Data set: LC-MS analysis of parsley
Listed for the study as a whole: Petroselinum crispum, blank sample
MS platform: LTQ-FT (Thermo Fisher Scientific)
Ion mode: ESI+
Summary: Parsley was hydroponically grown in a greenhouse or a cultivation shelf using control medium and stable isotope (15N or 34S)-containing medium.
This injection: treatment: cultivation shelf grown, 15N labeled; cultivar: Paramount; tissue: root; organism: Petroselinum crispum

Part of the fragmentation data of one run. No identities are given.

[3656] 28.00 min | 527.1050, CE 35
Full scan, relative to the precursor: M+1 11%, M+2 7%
509.1745:35  409.1740:999

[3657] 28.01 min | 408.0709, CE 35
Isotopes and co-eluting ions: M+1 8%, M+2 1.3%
378.1514:999  348.0887:49  318.0626:102  290.0352:249

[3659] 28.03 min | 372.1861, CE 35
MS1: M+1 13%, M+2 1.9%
354.8465:500  354.1959:112  327.1775:23  294.9367:999  258.8972:190  258.2824:29  240.9732:30  222.9590:196  192.8595:35  162.8776:31  114.8429:46

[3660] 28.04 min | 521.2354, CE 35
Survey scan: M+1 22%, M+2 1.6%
455.2371:24  391.1700:45  299.1868:21  294.8530:50  166.9628:999

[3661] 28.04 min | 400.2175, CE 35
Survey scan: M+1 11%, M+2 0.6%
382.4459:320  381.3484:114  362.2166:134  337.1901:117  333.9888:112  323.2594:97  306.1817:85  295.0021:999  258.9986:513  252.1066:129  251.1819:537  249.9030:69  223.0266:85  115.0283:75

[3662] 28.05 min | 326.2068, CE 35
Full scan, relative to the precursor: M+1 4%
308.3208:252  307.2767:999  269.2268:50  254.2415:88  253.1246:427  236.2348:94  235.1914:488

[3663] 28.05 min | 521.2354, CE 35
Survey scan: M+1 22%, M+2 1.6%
512.9346:41  445.3427:56  438.8898:47  430.2244:27  405.0257:32  355.8503:41  299.3138:43  168.0096:347  167.0499:999

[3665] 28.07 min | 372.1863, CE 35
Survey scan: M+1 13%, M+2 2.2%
354.7593:709  354.1324:136  353.2585:35  295.1153:999  258.7177:347  222.9770:270  192.9830:62  144.9679:23  114.8955:45

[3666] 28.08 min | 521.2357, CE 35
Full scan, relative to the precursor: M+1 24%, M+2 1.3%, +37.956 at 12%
299.1732:57  167.0408:999

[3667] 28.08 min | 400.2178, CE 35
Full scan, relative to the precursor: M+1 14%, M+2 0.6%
390.9849:95  381.1945:289  375.7643:90  340.2557:111  337.3004:95  327.2446:76  326.0980:194  295.0332:921  277.0421:85  269.2105:74  258.9719:184  251.1836:999  223.0504:311  163.0697:116

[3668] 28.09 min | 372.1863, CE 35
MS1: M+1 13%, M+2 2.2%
356.0866:230  355.0045:976  354.0343:184  343.1493:80  337.2859:38  328.0446:32  327.3319:54  296.1015:314  294.9836:999  259.9083:96  258.8163:357  240.9484:35  224.0885:57  222.8876:404

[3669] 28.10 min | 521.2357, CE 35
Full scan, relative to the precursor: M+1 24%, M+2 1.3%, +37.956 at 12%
504.1115:50  492.5950:40  458.1842:21  401.8785:58  241.1229:21  168.0615:499  167.0779:999

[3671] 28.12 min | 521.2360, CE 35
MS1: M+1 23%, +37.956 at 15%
391.3631:26  299.2581:41  167.0197:999

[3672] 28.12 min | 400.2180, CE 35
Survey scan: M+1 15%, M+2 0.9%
393.3169:182  379.2321:228  319.1964:79  295.0015:999  273.9920:79  267.9542:175  260.8031:89  258.8117:517  252.1285:110  241.2268:140  231.2701:101  195.2349:88  192.9463:79  162.9018:65

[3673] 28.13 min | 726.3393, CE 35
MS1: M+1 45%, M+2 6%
667.8657:570  596.3391:578  594.6790:364  548.0105:999  395.2205:655  393.1000:491  383.2458:492

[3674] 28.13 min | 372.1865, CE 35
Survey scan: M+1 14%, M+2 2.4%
364.2877:29  355.8615:180  354.9831:703  354.3583:197  296.0937:274  294.9657:999  283.2734:24  259.7753:90  258.7751:270  223.8929:70  222.9006:160  211.1402:35  193.0191:52  114.9703:75

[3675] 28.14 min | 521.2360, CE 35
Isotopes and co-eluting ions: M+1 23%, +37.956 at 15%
498.5435:21  465.5333:20  345.4021:22  300.3723:26  299.1940:57  167.9563:588  167.0022:999

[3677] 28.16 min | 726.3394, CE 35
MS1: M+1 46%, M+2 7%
665.7507:879  593.3895:999  583.4505:873  578.4240:720  449.9997:719  448.1817:932  407.4812:935  403.1824:716  352.3884:613

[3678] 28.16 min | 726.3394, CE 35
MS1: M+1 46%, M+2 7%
618.0364:999  595.0954:677  587.4515:568  551.3725:942

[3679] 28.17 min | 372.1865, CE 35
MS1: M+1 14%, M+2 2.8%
355.8529:176  354.8956:655  354.2317:135  329.3564:27  296.0639:243  294.9480:999  258.7443:206  240.9778:27  222.9751:159  211.0698:37  114.9432:22

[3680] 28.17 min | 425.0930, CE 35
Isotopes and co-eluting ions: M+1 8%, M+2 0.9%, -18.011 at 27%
415.2506:71  406.9482:999  389.1468:168  379.8827:148  378.9099:379  378.2755:203  366.3193:94  360.2714:123  262.1723:76  261.0894:204  259.0746:48  248.8092:75  231.0146:113  205.0454:63

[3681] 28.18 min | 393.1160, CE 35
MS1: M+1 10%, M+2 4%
375.2537:524  362.2958:73  357.1271:92  312.9425:148  311.9417:233  279.7040:193  270.0783:672  268.9677:410  261.0766:999  231.2463:63  194.2388:63  167.1445:183  150.0450:158  149.0725:540

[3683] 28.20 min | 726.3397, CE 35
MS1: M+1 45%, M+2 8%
702.4860:612  682.5226:612  461.3152:419  395.0400:999  374.3177:476  251.1908:661

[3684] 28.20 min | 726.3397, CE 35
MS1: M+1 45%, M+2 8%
717.9050:686  709.4696:999  609.2374:570  593.1633:839  581.0887:516  579.0464:889  565.4039:731  550.4257:624  541.2983:889  539.6220:462  494.5140:517  380.0721:516  251.0495:569

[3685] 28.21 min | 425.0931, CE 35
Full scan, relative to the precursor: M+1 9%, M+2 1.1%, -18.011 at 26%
416.3018:61  415.6845:70  412.7381:107  407.2633:963  388.8416:170  379.9145:222  378.8320:999  339.0724:49  337.1072:107  303.0697:150  262.0130:201  261.0916:319  259.1928:107  230.7893:80

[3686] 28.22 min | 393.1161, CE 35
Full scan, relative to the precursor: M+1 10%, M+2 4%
383.4020:162  378.0597:99  375.2681:871  313.0628:189  312.0965:247  280.1027:218  278.8235:173  271.1950:373  270.1853:981  269.0992:999  261.0910:827  231.0957:162  150.0271:417  149.0137:722

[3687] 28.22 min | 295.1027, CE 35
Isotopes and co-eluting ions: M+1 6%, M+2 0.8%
286.2217:54  277.0801:825  259.0523:999  249.0101:342  241.0845:333  233.0720:58  222.9874:137  205.0852:99  175.0212:154  169.0404:69  145.0232:395  132.9234:427  114.9047:844  96.9614:280

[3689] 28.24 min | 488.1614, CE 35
424.9135:999  407.0134:612  406.2134:78  388.9434:274  370.9475:27  320.8735:73  312.1161:49  302.9837:77  276.9644:526  273.0686:31  259.1119:43  248.8748:211  230.9079:386

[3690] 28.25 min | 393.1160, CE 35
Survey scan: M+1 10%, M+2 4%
375.2289:808  357.1711:88  347.2410:136  313.1951:153  280.0380:119  275.0028:109  271.0249:295  270.1152:999  269.0195:757  262.8805:135  261.0885:423  230.9051:85  216.9988:103  149.0047:472

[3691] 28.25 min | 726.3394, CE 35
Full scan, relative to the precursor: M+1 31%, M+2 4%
703.6896:716  689.1443:461  664.6321:999  611.5291:497  608.9618:459  597.3386:461  594.9413:534  563.1533:498  527.2141:564

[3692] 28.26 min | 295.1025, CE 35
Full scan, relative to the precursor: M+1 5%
285.9374:80  277.0127:999  258.9742:862  249.1506:380  241.0652:479  233.0634:156  223.0489:108  205.0210:130  174.9342:172  168.8591:81  144.9846:333  132.9004:300  114.9520:711  96.9359:290

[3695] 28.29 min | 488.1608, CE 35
470.1137:29  424.9623:999  424.2354:152  407.0849:579  406.4040:198  389.0143:336  320.9651:54  312.1762:25  303.0085:80  276.9833:652  262.9432:31  260.8282:37  248.9652:197  231.0152:377

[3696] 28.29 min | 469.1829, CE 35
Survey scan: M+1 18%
459.8230:157  451.4268:264  450.1120:49  446.2271:127  425.1033:66  407.2560:45  393.0100:49  339.3191:107  321.1389:90  307.1490:68  302.9660:80  290.0607:52  221.0293:72  167.0178:999

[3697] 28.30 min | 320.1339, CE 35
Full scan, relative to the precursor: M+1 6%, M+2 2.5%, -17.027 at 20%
302.9155:601  302.2725:130  267.0060:259  180.1203:55  140.9209:999  108.9258:134

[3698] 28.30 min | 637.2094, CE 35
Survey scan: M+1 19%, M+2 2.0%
620.3674:453  619.5041:999  618.8235:839  616.5938:386  593.0659:520  518.7381:586  517.4745:426  497.0488:385  485.3348:820  463.5087:387  457.0146:617  339.2098:585  335.3331:453  248.1832:720

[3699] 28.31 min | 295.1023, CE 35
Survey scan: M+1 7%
277.1193:999  259.0638:619  250.1930:71  249.0712:455  241.0688:249  233.1425:275  204.8947:96  174.9627:108  169.1605:39  144.9798:296  132.8781:187  127.0120:32  114.9474:480  96.9173:157

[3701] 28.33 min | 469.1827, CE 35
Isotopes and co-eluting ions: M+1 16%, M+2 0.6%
455.5144:41  451.2293:162  415.3467:27  388.0294:27  331.2779:21  325.1711:27  321.2850:31  270.9185:23  221.1028:27  167.0897:999

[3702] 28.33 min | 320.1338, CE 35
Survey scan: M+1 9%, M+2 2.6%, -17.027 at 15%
311.2547:23  302.9662:710  302.0645:137  267.0819:304  180.0632:65  140.9833:999  108.9347:113

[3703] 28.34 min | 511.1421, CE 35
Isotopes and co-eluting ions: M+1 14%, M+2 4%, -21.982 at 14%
393.2044:75  335.1482:999

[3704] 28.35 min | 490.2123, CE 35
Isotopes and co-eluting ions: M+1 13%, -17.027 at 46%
472.9477:999  472.1134:493  454.7277:193  426.1765:171  424.9864:119  400.0960:136  371.8411:461  345.7690:152  342.0878:210  338.9930:517  296.7864:110  292.1168:144  230.9905:180  176.9556:136

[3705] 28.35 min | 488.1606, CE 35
470.3496:116  469.3544:103  424.9963:999  423.7701:58  406.9579:453  388.9838:287  351.9393:64  312.3626:53  303.0430:73  276.9023:203  248.9679:153  243.0452:55  235.2412:67  231.0696:272

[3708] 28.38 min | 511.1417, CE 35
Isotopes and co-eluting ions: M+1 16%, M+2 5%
393.2048:46  335.2070:999

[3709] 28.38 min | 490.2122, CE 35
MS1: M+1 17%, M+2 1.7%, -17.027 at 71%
473.4344:143  472.8050:999  446.4156:72  445.0676:94  444.0069:114  427.1208:93  385.2528:72  358.8907:93  339.0876:617  321.0414:148  310.8832:80  296.7850:112  293.2474:196  167.0335:67

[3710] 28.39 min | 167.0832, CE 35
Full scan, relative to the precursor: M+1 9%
148.9689:54  120.9639:999

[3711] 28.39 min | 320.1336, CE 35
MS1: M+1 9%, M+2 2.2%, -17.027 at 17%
302.9844:684  302.0720:84  279.1523:23  275.1853:22  267.1364:259  207.1641:21  180.0628:66  140.8996:999  108.9434:150

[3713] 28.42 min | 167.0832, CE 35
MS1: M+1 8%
148.9391:55  120.9368:999

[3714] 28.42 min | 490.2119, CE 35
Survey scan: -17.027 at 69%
481.3893:74  473.0310:807  472.3668:999  454.9764:81  372.2593:181  350.1565:118  342.3944:144  338.9567:854  336.1350:105  321.0498:67  310.1985:86  296.8564:345  296.2538:93  293.1530:80

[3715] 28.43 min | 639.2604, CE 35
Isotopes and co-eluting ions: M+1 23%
621.2696:999  595.2869:265  592.9236:820  501.3699:286  491.4080:418  465.2575:940  433.4952:347  403.0110:248  393.1757:268  339.0424:972  315.1456:288  310.8810:345  299.2330:268  293.3240:425

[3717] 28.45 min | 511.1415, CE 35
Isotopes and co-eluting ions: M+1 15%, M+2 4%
493.4276:37  467.1973:50  436.3716:27  402.7113:24  393.2593:176  335.1945:999  167.0112:36

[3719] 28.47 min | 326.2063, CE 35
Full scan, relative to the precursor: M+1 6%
308.2057:224  307.2220:999  254.1843:60  253.1744:421  236.1998:84  235.2162:489

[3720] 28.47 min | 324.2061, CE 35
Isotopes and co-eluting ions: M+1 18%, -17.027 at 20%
307.2004:470  306.1990:925  268.1381:999  253.1763:180  252.0660:364  235.1786:411  234.1494:214  212.1793:28

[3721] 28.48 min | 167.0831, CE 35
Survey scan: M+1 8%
148.9541:53  120.9370:999

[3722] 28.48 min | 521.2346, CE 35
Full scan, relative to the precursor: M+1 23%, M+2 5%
503.0652:107  493.7934:35  491.2067:28  485.4484:47  445.0839:48  430.8943:41  423.3688:41  387.2922:34  359.1857:85  355.2806:101  315.0983:35  305.3237:92  299.1338:34  167.0499:999

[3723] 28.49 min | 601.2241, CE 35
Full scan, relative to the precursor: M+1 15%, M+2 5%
583.0821:913  555.3492:246  539.7406:416  513.1721:444  489.1109:218  471.0572:282  458.9147:620  454.3655:330  409.3561:557  389.2474:246  308.9705:441  298.9899:999

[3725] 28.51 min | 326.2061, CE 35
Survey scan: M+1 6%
308.2590:58  307.2488:999  253.2263:397  236.2615:27  235.2755:483

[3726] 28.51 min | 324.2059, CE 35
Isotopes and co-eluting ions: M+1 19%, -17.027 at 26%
307.3082:472  306.1788:999  268.1546:824  253.1277:186  252.1371:428  235.1261:444  234.1372:239  212.1709:26

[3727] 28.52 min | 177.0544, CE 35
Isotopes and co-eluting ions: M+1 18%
144.8984:999

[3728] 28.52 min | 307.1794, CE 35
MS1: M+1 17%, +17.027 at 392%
235.0577:999  177.0233:27  157.1003:40

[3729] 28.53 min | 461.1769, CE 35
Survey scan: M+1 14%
451.7823:24  443.2469:188  424.4229:34  415.3240:21  375.0602:36  337.2762:80  306.8488:43  299.0911:49  254.9993:24  167.0716:999  149.0699:166

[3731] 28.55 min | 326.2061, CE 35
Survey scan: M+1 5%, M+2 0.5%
308.2154:115  307.2196:999  254.2772:28  253.2230:405  236.2198:47  235.2331:471

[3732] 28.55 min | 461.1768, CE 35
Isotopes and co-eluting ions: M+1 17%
443.1596:105  430.8925:21  369.4279:28  313.9935:46  307.3294:28  219.1248:28  166.9922:999  148.9326:58

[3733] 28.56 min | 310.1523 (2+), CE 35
325.3051:965  324.2537:111  292.2453:576  291.2797:947  281.3458:335  277.0752:167  272.6729:115  263.1390:321  238.1465:190  237.1335:999  236.0929:505  134.0529:209  132.9579:910  130.8362:270

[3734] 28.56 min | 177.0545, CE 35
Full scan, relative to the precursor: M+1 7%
144.8847:999

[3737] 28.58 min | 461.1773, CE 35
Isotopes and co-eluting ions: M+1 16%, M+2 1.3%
443.1367:52  314.1309:80  313.0107:22  285.2018:22  269.0219:22  166.9479:999  149.0052:47

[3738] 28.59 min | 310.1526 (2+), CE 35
325.3580:978  324.5176:162  301.0621:88  292.3175:405  291.2407:544  282.3275:95  281.5453:95  276.9508:358  263.3641:165  238.0717:150  237.1561:490  236.1276:236  134.0952:243  133.0229:999

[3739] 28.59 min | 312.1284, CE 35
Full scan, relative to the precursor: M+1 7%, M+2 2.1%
276.8832:999  259.0529:44  249.0707:93  230.9205:204  104.9148:24

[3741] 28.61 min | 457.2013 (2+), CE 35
478.6141:154  439.2834:483  420.9333:345  413.2466:999  339.4059:364  325.0815:241  317.0718:640  291.1389:427  280.6869:189  221.0611:171

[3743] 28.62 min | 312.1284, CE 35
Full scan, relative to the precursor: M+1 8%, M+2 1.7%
276.9158:999  259.0381:54  249.1642:64  231.0392:222  104.9574:27

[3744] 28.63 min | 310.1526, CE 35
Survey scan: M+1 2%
300.8798:82  292.2991:525  291.1864:512  282.3420:36  281.2825:54  277.0877:103  264.2869:51  237.1832:215  233.1142:24  179.9993:36  179.0939:51  134.0631:165  133.0696:999  130.9666:90

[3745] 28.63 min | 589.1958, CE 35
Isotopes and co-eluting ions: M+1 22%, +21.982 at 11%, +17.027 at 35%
571.2695:372  521.9586:794  500.5223:349  495.4600:346  465.4901:325  459.1319:999  451.6745:493  442.1725:592  354.1595:277  350.7162:207  305.2359:514  286.2593:185  222.9815:396  184.1275:230

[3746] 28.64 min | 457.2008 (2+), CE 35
438.9461:941  413.4456:735  367.3825:466  357.2975:520  317.2411:628  312.4739:999  261.0474:414

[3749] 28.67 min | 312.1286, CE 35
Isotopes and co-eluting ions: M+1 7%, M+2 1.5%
276.9056:999  259.1199:50  248.8800:105  231.0109:214  104.8654:28

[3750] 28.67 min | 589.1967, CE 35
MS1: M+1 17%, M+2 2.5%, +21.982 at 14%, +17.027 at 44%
571.3681:999  570.2031:415  552.9518:303  536.5704:565  509.3677:360  491.3890:304  470.8708:639  455.0594:332  441.0976:445  401.3200:477  383.0501:331  362.8610:417  356.0027:416

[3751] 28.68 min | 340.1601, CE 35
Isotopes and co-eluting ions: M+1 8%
328.6546:191  322.2366:564  321.2182:999  308.2673:408  294.2285:311  290.2635:124  277.1610:390  267.2215:184  253.1336:141  236.1378:166  234.2263:116  191.9593:160  177.0839:151  143.0540:168

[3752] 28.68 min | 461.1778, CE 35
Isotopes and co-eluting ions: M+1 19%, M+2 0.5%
443.2134:21  438.6939:120  314.3664:446  307.2296:27  292.0983:35  168.0429:740  166.9649:999

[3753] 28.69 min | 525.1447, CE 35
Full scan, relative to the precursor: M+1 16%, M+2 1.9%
507.4328:797  501.4057:179  489.2868:205  487.5204:280  481.2603:293  479.4171:511  460.2418:288  449.0697:176  443.4695:178  391.3359:220  377.2642:999  311.2652:191  302.9447:220  301.2501:236

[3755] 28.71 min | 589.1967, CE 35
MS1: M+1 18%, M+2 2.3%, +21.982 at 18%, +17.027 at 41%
571.3526:999  569.3529:384  553.2157:652  525.8785:532  468.8843:322  442.9558:978  441.2935:264  422.9440:677

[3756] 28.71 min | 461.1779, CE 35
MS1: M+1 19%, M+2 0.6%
444.1563:59  443.4722:26  438.3598:34  314.3770:303  301.0327:25  291.2924:66  168.0519:538  166.9656:999

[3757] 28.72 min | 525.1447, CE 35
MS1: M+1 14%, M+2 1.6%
507.2797:999  506.2807:438  481.3961:443  478.9980:659  461.4121:248  443.1133:500  439.0449:532  435.7573:439  406.1432:344  404.8594:343  395.0286:746  363.3705:752  318.8383:313  274.9613:436

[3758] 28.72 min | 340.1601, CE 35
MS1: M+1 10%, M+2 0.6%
331.1046:244  330.1294:153  322.3155:685  321.2692:999  318.3063:177  317.1317:78  312.2850:191  293.8542:172  236.1836:122  192.7701:77  179.1011:77  177.1321:256  168.1454:141  151.0704:180

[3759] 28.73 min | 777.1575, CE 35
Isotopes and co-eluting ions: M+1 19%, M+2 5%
759.3359:86  701.1956:151  700.1575:36  647.2193:999  646.2061:221  629.2952:26  571.1566:345  570.1771:47  559.0731:56  553.2910:21

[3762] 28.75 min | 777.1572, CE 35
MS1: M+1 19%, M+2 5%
759.2806:93  758.3939:30  701.2681:160  700.2468:41  683.2288:30  647.1935:999  646.2333:242  629.2961:32  571.2005:370  570.2730:51  559.2465:45  543.2996:23  517.2092:20

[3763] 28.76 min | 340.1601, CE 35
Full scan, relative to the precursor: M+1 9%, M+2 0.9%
331.1819:348  321.1644:999  308.2151:312  307.0901:88  295.1091:409  293.1052:177  241.0575:96  236.8304:95  235.2441:88  223.2064:232  203.2139:95  177.0194:722  146.9748:95  131.0060:265

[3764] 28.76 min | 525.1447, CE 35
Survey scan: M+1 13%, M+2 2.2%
507.2762:999  506.3630:197  487.1102:142  479.1597:408  460.0938:214  450.2167:322  430.9180:215  403.9734:394  395.1602:325  369.1522:200  307.1616:214  209.0869:160  196.8822:215

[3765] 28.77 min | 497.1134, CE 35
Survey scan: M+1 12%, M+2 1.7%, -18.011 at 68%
479.7844:52  479.1773:313  461.1720:70  453.2415:92  442.4270:43  407.2110:71  394.1273:52  393.0268:34  335.2910:34  321.2188:274  320.2676:999  319.2277:409  239.1812:34  213.1792:34

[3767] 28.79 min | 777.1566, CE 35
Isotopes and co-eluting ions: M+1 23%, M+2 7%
759.2924:86  758.1996:29  701.1749:144  700.1667:40  683.2932:25  647.2835:999  646.3516:314  629.1762:23  571.2053:281  570.3776:82  559.2860:49  553.2551:21  543.2493:22

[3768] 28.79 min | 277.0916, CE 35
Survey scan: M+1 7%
268.0596:141  259.0988:906  258.1122:56  253.1497:71  247.0648:110  241.1697:58  235.1455:999  230.9910:941  216.9934:96  215.0284:228  189.0845:58  179.2175:103  139.1711:58  126.9536:265

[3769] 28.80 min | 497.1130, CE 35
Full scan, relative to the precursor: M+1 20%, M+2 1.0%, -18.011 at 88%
479.5248:65  478.8905:228  443.1977:79  435.3417:42  355.4128:117  350.1049:84  321.2376:966  320.2396:999  319.1636:745  303.3361:61  212.9993:56

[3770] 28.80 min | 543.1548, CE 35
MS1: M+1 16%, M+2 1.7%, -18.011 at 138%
525.1287:238  524.1817:66  505.2127:192  479.1247:158  478.2266:999  457.1919:140  443.3040:51  440.4846:280  413.1071:397  337.2537:109  330.9946:66  297.0567:51  222.9191:75  167.1659:102

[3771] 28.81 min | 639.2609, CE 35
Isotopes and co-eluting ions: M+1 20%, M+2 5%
621.4219:271  605.4150:136  573.2955:128  556.7444:179  507.5347:92  505.1656:129  491.4977:999  489.2786:107  475.1235:128  339.1722:200  320.9252:519  302.7715:121  293.2008:199  229.1043:121

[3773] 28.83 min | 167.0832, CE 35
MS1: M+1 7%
148.8943:55  120.9286:999
